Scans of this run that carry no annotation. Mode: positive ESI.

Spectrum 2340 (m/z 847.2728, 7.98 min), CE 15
mass/charge	I
84.081	0.70
86.096	0.58
120.080	0.59
129.102	0.95
136.076	0.43
775.206	0.56
782.392	0.52
783.336	0.63
793.443	0.42
812.599	0.45
812.832	0.42
814.483	0.45
823.879	1.00
824.764	0.60
825.427	0.46
828.055	0.54
831.030	0.58
836.746	0.82
839.599	0.78
839.745	0.70
841.056	0.45
841.550	0.43

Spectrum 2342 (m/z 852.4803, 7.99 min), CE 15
mass/charge	I
70.064	0.55
84.081	0.72
86.097	0.90
120.081	0.75
129.102	0.90
136.075	0.83
183.149	0.45
740.320	0.45
776.024	0.91
795.414	0.68
811.018	0.45
812.215	0.43
814.600	0.42
820.217	0.44
831.211	1.00
832.425	0.76
836.049	0.73
836.482	0.80
838.842	0.46
846.067	0.50
848.768	0.44
848.953	0.42

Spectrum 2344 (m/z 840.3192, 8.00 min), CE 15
mass/charge	I
70.064	0.57
81.021	0.58
84.081	0.81
86.097	0.76
96.900	0.91
120.081	0.71
129.101	0.59
136.075	0.56
242.989	0.68
769.139	0.66
777.481	0.71
782.503	1.00
784.873	0.74
785.019	0.67
786.376	0.57
792.872	0.56
804.828	0.64
821.366	0.85
821.666	0.76
824.487	0.71
829.469	0.58
838.699	0.84

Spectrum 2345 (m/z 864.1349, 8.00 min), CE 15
mass/charge	I
70.065	0.40
103.062	0.39
120.081	0.69
129.102	0.39
136.076	0.49
613.011	0.69
688.027	0.37
708.488	0.46
737.032	0.42
774.234	0.39
811.571	0.36
817.011	0.35
831.638	0.41
832.464	0.55
834.007	0.48
841.732	0.36
844.570	0.43
852.605	0.41
855.526	0.35
857.035	0.60
861.329	1.00
862.629	0.35

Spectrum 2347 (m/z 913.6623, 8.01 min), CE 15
mass/charge	I
86.097	0.42
120.081	0.55
129.102	0.66
642.919	0.58
730.903	0.44
833.045	0.65
840.766	0.61
844.138	0.47
857.414	0.49
863.669	1.00
864.228	0.69
872.639	0.86
872.723	0.44
873.789	0.75
881.775	0.50
886.291	0.54
888.803	0.41
897.317	0.44
898.915	0.47
900.255	0.59
901.797	0.58
911.180	0.46

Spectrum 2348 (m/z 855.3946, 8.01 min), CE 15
mass/charge	I
65.067	0.62
84.081	0.64
86.096	0.75
110.072	0.55
120.081	0.74
129.102	0.82
136.076	0.58
713.080	0.56
739.442	0.55
769.596	0.61
794.514	0.84
807.301	0.58
811.006	0.62
815.237	0.62
827.092	0.54
833.825	0.82
837.908	0.56
843.126	1.00
843.149	0.54
846.143	0.59
849.274	0.99
852.056	0.79

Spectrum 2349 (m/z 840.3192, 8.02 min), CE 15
mass/charge	I
84.080	1.00
86.096	0.52
120.081	0.69
129.102	0.90
136.076	0.55
689.185	0.32
725.629	0.32
751.822	0.47
760.233	0.33
772.495	0.36
773.761	0.39
776.747	0.44
778.373	0.44
779.557	0.47
799.495	0.38
813.921	0.53
819.872	0.34
821.065	0.33
828.718	0.48
835.581	0.34
836.662	0.36
836.778	0.67

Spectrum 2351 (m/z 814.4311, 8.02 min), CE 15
mass/charge	I
84.081	0.60
86.096	0.51
129.102	0.77
136.076	1.00
699.754	0.40
711.214	0.65
722.255	0.53
727.675	0.41
742.150	0.41
744.971	0.50
763.765	0.64
764.766	0.52
767.004	0.40
782.705	0.63
784.584	0.40
792.505	0.59
795.834	0.50
796.480	0.40
804.073	0.85
805.977	0.45
807.092	0.87
811.877	0.52

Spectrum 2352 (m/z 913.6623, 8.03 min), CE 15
mass/charge	I
129.102	0.51
136.076	0.47
765.306	0.53
826.703	0.71
829.760	0.57
845.841	0.56
868.248	0.60
873.893	0.54
879.259	0.69
881.135	0.68
884.019	0.48
884.504	0.48
886.633	0.64
890.178	0.74
892.282	0.62
895.101	0.65
895.445	1.00
895.488	0.58
899.600	0.48
907.498	0.47
910.288	0.49
912.095	0.46

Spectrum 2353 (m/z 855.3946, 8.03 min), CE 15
mass/charge	I
84.082	0.42
86.097	0.58
120.080	0.73
129.102	0.72
136.076	0.48
722.760	1.00
774.810	0.50
776.818	0.53
778.756	0.43
782.505	0.45
797.913	0.43
807.864	0.48
811.727	0.61
819.058	0.65
834.988	0.42
835.556	0.46
836.355	0.43
842.514	0.58
845.845	0.47
849.273	0.47
852.853	0.46
853.187	0.40

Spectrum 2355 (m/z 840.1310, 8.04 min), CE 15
mass/charge	I
78.071	0.72
126.044	0.79
129.102	0.70
142.937	0.72
395.259	0.61
729.064	0.68
746.361	0.79
769.642	0.75
770.703	0.68
783.489	0.58
788.416	0.56
790.873	0.83
801.469	0.68
803.182	0.56
803.200	0.57
803.941	0.69
808.371	1.00
812.383	0.81
815.767	0.58
818.816	0.62
823.001	0.60
826.250	0.91

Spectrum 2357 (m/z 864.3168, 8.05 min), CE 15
mass/charge	I
86.096	0.71
120.080	0.48
129.102	0.55
136.076	0.60
143.064	0.37
686.193	0.62
770.025	0.60
776.088	0.38
793.951	0.51
801.498	0.52
806.110	0.37
809.295	0.44
818.542	0.84
819.730	0.83
830.885	0.42
833.252	0.49
838.349	1.00
847.888	0.48
854.147	0.41
860.013	0.52
860.800	0.37
862.795	0.57

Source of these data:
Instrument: Waters SYNAPT G2-S
